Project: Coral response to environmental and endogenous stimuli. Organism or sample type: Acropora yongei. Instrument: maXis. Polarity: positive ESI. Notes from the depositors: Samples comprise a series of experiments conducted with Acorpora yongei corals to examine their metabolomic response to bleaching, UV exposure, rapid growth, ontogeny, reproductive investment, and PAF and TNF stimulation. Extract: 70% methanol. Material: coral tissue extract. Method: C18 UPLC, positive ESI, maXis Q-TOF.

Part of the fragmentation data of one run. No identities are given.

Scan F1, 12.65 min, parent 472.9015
> 135.0002 367,
> 150.1253 175,
> 158.9615 244,
> 200.9537 999,
> 201.9573 179,
> 226.9539 213,
> 257.0774 203,
> 265.9665 161,
> 277.1820 161,
> 310.0076 206,
> 363.2163 155,
> 371.2441 213,
> 406.7293 168,
> 407.0906 172

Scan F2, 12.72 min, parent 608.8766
> 174.9533 80,
> 200.9521 999,
> 201.9699 80,
> 226.9502 157,
> 243.9386 80,
> 289.1516 92,
> 336.9179 191,
> 336.9555 89,
> 373.2341 79,
> 430.9204 85,
> 446.8462 85,
> 447.8925 88,
> 471.2377 79,
> 549.3550 80

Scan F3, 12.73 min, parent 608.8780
> 129.9862 83,
> 135.0029 259,
> 158.9609 94,
> 200.9530 999,
> 226.9486 216,
> 284.2732 117,
> 284.9010 83,
> 294.9445 83,
> 336.9238 235,
> 341.0644 96,
> 430.9085 94,
> 605.4002 115,
> 606.3638 126,
> 606.7054 131

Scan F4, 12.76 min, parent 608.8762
> 134.9988 134,
> 200.9529 999,
> 201.0505 141,
> 201.9574 148,
> 226.9510 316,
> 265.9655 159,
> 282.3115 139,
> 336.9207 268,
> 371.1714 136,
> 385.2394 132,
> 430.4283 136,
> 440.9168 132,
> 600.8574 136,
> 606.6983 175

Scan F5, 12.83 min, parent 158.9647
> 102.0355 134,
> 104.0497 174,
> 115.0531 152,
> 117.0469 139,
> 118.0633 171,
> 129.0806 142,
> 131.0566 163,
> 142.0598 112,
> 143.0745 195,
> 145.0757 211,
> 146.0832 999

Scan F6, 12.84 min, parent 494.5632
> 91.9792 105,
> 129.9839 91,
> 137.1315 105,
> 158.9604 298,
> 216.9191 95,
> 242.2916 107,
> 287.0446 122,
> 336.8031 182,
> 341.3545 95,
> 357.1429 91,
> 382.2901 93,
> 437.3448 95,
> 463.7949 99,
> 494.5642 999

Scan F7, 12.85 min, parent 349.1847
> 149.0152 210,
> 161.1090 145,
> 164.1469 118,
> 215.9885 53,
> 261.1550 131,
> 309.2086 125,
> 349.1806 999

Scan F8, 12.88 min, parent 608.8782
> 107.9654 130,
> 133.9874 123,
> 135.0029 125,
> 158.9644 258,
> 200.9527 999,
> 201.9594 128,
> 226.9531 232,
> 227.9510 121,
> 265.9579 197,
> 268.9303 123,
> 270.9818 137,
> 336.9234 272,
> 362.9213 179,
> 389.2677 139

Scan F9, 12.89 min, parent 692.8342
> 158.9654 342,
> 200.9520 308,
> 202.9873 213,
> 216.0262 200,
> 216.9214 332,
> 226.9507 999,
> 268.9662 200,
> 280.8977 213,
> 286.8999 203,
> 294.9349 366,
> 352.8997 352,
> 353.9034 244,
> 354.8978 339,
> 421.8854 213

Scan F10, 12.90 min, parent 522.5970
> 158.9625 42,
> 181.0209 23,
> 200.9603 16,
> 205.0855 19,
> 226.9488 19,
> 252.8790 17,
> 270.3191 30,
> 298.9333 16,
> 299.9147 20,
> 317.2211 20,
> 412.3467 17,
> 433.6868 23,
> 502.3130 20,
> 522.5972 999

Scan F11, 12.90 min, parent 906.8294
> 158.9655 373,
> 226.9532 912,
> 294.9401 234,
> 346.8893 180,
> 362.9296 555,
> 430.9163 999,
> 431.9269 177,
> 464.8766 144,
> 498.9057 531,
> 499.9011 222,
> 500.9082 158,
> 566.8873 635,
> 631.0867 146,
> 664.8174 142

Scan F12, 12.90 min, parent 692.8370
> 123.0476 162,
> 200.9527 445,
> 216.9232 290,
> 218.9207 350,
> 226.9520 999,
> 286.0750 150,
> 336.9357 214,
> 352.8946 153,
> 353.9102 160,
> 371.1781 138,
> 420.8997 160,
> 422.8795 140,
> 514.8947 148,
> 690.5911 138
